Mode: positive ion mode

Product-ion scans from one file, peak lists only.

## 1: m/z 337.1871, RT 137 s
337.1872:100

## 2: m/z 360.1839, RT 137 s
360.1840:100

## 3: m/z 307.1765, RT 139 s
307.1765:100

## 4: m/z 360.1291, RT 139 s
360.1290:100

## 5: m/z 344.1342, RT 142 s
344.1344:100

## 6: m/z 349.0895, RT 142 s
349.0894:100

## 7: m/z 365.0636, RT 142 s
365.0635:100

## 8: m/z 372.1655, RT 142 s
371.1679:19 372.1655:100

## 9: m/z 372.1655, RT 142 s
60.0748:15 84.8915:16 267.1480:16 372.1693:100

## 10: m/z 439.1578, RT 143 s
439.1578:100

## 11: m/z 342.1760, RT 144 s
342.1761:100

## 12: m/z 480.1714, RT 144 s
478.1711:4 480.1714:100

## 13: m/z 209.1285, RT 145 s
209.1284:100

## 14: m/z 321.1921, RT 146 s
321.1921:100

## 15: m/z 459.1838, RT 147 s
459.1837:100

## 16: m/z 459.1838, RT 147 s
51.0207:5 89.0582:1 173.0062:1 203.0546:1 259.0796:1 297.1336:2 375.1676:1 459.1838:100

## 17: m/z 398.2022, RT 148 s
398.2021:100

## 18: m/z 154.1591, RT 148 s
154.1591:100

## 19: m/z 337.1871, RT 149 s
337.1871:100

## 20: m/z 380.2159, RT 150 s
380.2160:100

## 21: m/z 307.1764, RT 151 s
307.1766:100

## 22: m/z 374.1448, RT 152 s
374.1447:100

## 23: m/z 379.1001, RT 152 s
379.1000:100

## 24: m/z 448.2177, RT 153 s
448.2177:100

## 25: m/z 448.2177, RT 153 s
215.2020:75 239.9664:76 341.0777:81 448.2137:100

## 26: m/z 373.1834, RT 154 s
372.1876:10 373.1833:100

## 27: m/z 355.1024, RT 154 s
355.1024:100

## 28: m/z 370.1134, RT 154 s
370.1135:100

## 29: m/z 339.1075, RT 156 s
339.1075:100

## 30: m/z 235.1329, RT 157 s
235.1328:100

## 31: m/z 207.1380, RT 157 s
207.1380:100

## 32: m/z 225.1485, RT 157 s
225.1485:100

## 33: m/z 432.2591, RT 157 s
432.2591:100

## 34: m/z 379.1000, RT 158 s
379.0999:100

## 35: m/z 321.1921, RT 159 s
321.1922:100

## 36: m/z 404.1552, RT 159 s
404.1552:100

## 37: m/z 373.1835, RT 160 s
373.1834:100

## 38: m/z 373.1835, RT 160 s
96.8334:1 96.8392:1 329.1570:22 373.1833:100

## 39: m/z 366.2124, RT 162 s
366.2125:100

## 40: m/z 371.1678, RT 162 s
371.1678:100

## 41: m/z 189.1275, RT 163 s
189.1274:100

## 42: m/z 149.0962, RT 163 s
145.1013:2 149.0962:100

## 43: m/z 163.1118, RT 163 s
163.1118:100

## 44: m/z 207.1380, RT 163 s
207.1381:100

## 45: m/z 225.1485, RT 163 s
225.1485:100

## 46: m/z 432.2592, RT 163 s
432.2594:100

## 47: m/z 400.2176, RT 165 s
400.2178:100

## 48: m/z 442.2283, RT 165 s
442.2282:100

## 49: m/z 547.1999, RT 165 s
547.1998:100

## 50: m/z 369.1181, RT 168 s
369.1182:100

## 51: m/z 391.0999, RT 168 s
391.0999:100

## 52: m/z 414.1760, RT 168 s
409.1833:100 410.1864:24 414.1759:77

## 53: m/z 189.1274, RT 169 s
189.1274:100

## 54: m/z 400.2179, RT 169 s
400.2178:100

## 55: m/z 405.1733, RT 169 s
405.1732:100

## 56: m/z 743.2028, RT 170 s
743.2028:100

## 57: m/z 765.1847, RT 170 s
765.1847:100

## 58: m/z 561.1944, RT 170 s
561.1944:100

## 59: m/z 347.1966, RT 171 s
347.1966:100

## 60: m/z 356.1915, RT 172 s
356.1917:100

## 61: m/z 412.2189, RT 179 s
412.2189:100

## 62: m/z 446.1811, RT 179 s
446.1809:100

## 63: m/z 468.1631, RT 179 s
468.1630:100

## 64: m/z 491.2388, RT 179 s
491.2387:100

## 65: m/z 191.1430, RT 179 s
191.1430:100

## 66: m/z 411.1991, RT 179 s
89.9461:3 178.9956:2 256.0611:2 275.7746:2 324.8734:2 411.1985:100

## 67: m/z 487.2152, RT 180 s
487.2152:100

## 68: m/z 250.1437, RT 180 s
250.1439:100

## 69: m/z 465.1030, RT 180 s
465.1031:100

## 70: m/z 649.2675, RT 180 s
649.2676:100

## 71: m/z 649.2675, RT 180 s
51.5488:28 73.2810:53 96.8339:71 125.2823:36 131.0789:32 178.2386:27 189.2431:28 278.3593:27 649.2662:100

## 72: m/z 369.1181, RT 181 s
369.1182:100

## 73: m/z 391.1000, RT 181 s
391.1001:100

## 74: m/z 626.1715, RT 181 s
626.1716:100

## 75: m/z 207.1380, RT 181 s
207.1380:100

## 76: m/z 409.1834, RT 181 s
409.1833:100

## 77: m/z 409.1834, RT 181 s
51.5504:6 71.5020:6 74.1549:5 96.8330:5 113.5107:5 141.4003:5 150.3196:5 238.9616:5 358.4535:6 409.1830:100

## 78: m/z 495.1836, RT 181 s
495.1835:100

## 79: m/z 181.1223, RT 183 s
181.1223:100

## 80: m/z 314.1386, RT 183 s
314.1386:100

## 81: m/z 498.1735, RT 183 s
498.1736:100

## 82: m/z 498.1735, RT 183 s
63.0117:1 74.0110:2 80.9678:1 336.1204:36 336.1580:3 498.1738:100

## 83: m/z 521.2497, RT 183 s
521.2495:100

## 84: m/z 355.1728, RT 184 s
355.1727:100

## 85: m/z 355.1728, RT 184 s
57.0561:2 73.0475:4 84.0100:2 91.0580:4 118.9980:2 124.0546:2 238.1158:2 239.2892:2 285.0106:2 355.1727:100

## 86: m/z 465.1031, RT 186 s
465.1030:100

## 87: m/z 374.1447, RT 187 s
374.1447:100

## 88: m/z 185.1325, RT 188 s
185.1325:100

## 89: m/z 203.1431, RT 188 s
203.1431:100

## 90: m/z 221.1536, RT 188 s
221.1536:100

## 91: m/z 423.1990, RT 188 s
423.1989:100

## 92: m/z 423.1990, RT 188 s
62.9464:3 68.9964:3 85.8663:3 423.1989:100

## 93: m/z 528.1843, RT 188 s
528.1842:100

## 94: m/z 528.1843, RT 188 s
71.0575:6 153.9946:6 185.1862:6 366.1301:34 528.1837:100

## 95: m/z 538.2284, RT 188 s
538.2284:100

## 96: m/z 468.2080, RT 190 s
468.2078:100

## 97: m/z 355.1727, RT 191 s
354.1760:9 355.1727:100

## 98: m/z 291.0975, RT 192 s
291.0975:100

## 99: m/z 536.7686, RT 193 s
536.7686:100

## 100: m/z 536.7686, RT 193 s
112.0759:8 220.1792:5 324.1225:5 527.7645:100 528.2639:27
